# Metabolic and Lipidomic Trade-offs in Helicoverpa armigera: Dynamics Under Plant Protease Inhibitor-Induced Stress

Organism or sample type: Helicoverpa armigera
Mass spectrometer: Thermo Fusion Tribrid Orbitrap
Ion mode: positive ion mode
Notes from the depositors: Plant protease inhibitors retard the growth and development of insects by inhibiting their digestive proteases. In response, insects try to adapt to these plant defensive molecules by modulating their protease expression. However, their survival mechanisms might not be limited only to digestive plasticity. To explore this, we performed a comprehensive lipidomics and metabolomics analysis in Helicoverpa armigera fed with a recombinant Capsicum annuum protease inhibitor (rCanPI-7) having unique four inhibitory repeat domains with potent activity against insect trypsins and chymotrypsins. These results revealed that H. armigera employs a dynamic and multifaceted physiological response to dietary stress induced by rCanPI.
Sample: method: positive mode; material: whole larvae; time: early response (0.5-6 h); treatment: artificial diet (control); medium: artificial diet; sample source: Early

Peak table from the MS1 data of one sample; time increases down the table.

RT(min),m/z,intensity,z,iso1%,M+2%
3.67,319.1901,8.5e4,-,-,-
3.67,786.4782,7.7e4,-,-,-
3.67,986.5730,6.7e4,1,65,-
3.70,570.3528,5.4e5,1,28,11
3.70,468.3895,4.1e5,1,28,-
3.70,826.5230,2.3e5,1,45,-
3.70,543.3426,1.3e5,-,-,-
3.70,456.4051,1.2e5,-,-,-
3.70,1054.6362,1.1e5,-,-,-
3.70,333.1695,9.2e4,-,-,-
3.70,502.3343,9.2e4,-,-,-
3.70,1096.6077,7.5e4,1,101,-
3.70,507.2919,6.4e4,-,-,-
3.70,280.6548,5.2e4,-,-,-
3.70,449.2684,5.0e4,-,-,-
3.70,473.3448,4.6e4,-,-,-
3.73,524.2712,4.4e5,-,-,-
3.73,354.3365,2.8e5,-,-,-
3.73,660.2474,9.7e4,-,-,-
3.73,748.3004,7.6e4,1,55,-
3.73,613.3846,4.7e4,-,-,-
3.73,251.0466,4.5e4,-,-,-
3.73,515.3203,4.5e4,-,-,-
3.76,640.3958,5.3e5,-,-,-
3.76,516.3326,4.6e5,1,35,-
3.76,330.3001,2.4e5,1,24,-
3.76,592.2605,2.0e5,-,-,-
3.76,372.3471,1.1e5,-,-,-
3.76,602.2966,1.1e5,-,-,-
3.76,506.3257,1.0e5,-,-,-
3.76,311.2943,9.0e4,-,-,-
3.76,533.8413,8.2e4,2,41,-
3.76,879.5791,7.3e4,-,-,-
3.76,814.5526,6.4e4,-,-,-
3.76,629.3153,6.2e4,-,-,-
3.76,518.2549,6.1e4,-,-,-
3.76,770.5269,5.7e4,-,-,-
3.76,681.3159,5.5e4,-,-,-
3.76,717.4553,4.9e4,-,-,-
3.79,424.3632,3.8e5,1,25,-
3.79,407.3369,5.0e4,-,-,-
3.82,324.2895,9.9e5,1,24,-
3.82,842.5886,4.3e5,1,53,-
3.82,690.4577,1.1e5,1,51,-
3.82,343.2219,1.0e5,-,-,-
3.82,1016.6204,9.4e4,1,54,-
3.82,355.3400,8.5e4,-,-,-
3.82,830.5886,6.6e4,-,-,-
3.82,864.5705,5.5e4,-,-,-
3.82,865.5744,5.1e4,-,-,-
3.82,583.3245,4.9e4,-,-,-
3.82,600.3246,4.8e4,-,-,-
3.82,621.3937,4.6e4,-,-,-
3.82,645.4342,4.6e4,-,-,-
3.82,341.3050,4.5e4,-,-,-
3.85,532.3375,5.2e5,1,42,6
3.85,695.4132,1.2e5,1,45,-
3.88,346.2715,2.5e5,1,27,-
3.88,703.4760,2.0e5,1,50,-
3.88,380.3369,1.9e5,1,24,-
3.88,363.3104,1.6e5,1,38,-
3.88,452.3734,1.3e5,1,40,-
3.88,468.3091,7.6e4,-,-,-
3.88,411.2091,5.8e4,-,-,-
3.88,722.2176,5.7e4,-,-,-
3.88,288.2248,5.1e4,-,-,-
3.88,322.2950,4.9e4,-,-,-
3.88,525.3017,4.5e4,-,-,-
3.88,500.3945,4.5e4,-,-,-
3.88,334.3031,4.5e4,-,-,-
3.91,432.4045,5.7e4,-,-,-
3.91,675.4433,5.4e4,-,-,-
3.91,555.8557,4.4e4,-,-,-
3.94,703.5401,5.9e4,-,-,-
3.97,480.3369,1.0e6,1,36,6
3.97,319.2841,3.4e5,1,20,-
3.97,336.3107,9.9e4,-,-,-
4.00,658.5103,1.8e5,-,-,-
4.00,674.4395,1.2e5,-,-,-
4.03,541.3347,1.7e5,1,26,-
4.03,536.3797,1.2e5,-,-,-
4.03,368.3886,6.7e4,1,34,-
4.03,357.2998,5.7e4,-,-,-
4.06,992.5580,5.3e5,1,31,9
4.06,414.3577,5.3e5,1,26,-
4.06,526.4100,3.9e5,1,31,6
4.06,1007.5286,3.3e5,1,53,23
4.06,275.2579,9.6e4,-,-,-
4.06,485.2692,5.3e4,-,-,-
4.09,376.3184,2.7e5,1,25,-
4.09,615.4874,1.1e5,1,15,-
4.09,860.6018,7.1e4,1,61,-
4.09,554.4048,4.9e4,-,-,-
4.12,336.3259,2.6e5,1,20,-
4.15,472.2747,2.4e5,1,34,-
4.15,598.4528,4.5e4,-,-,-
4.18,570.4576,4.0e5,1,33,6
4.21,309.2034,8.5e4,-,-,-
4.21,392.3134,5.5e4,-,-,-
4.21,335.2555,4.5e4,-,-,-
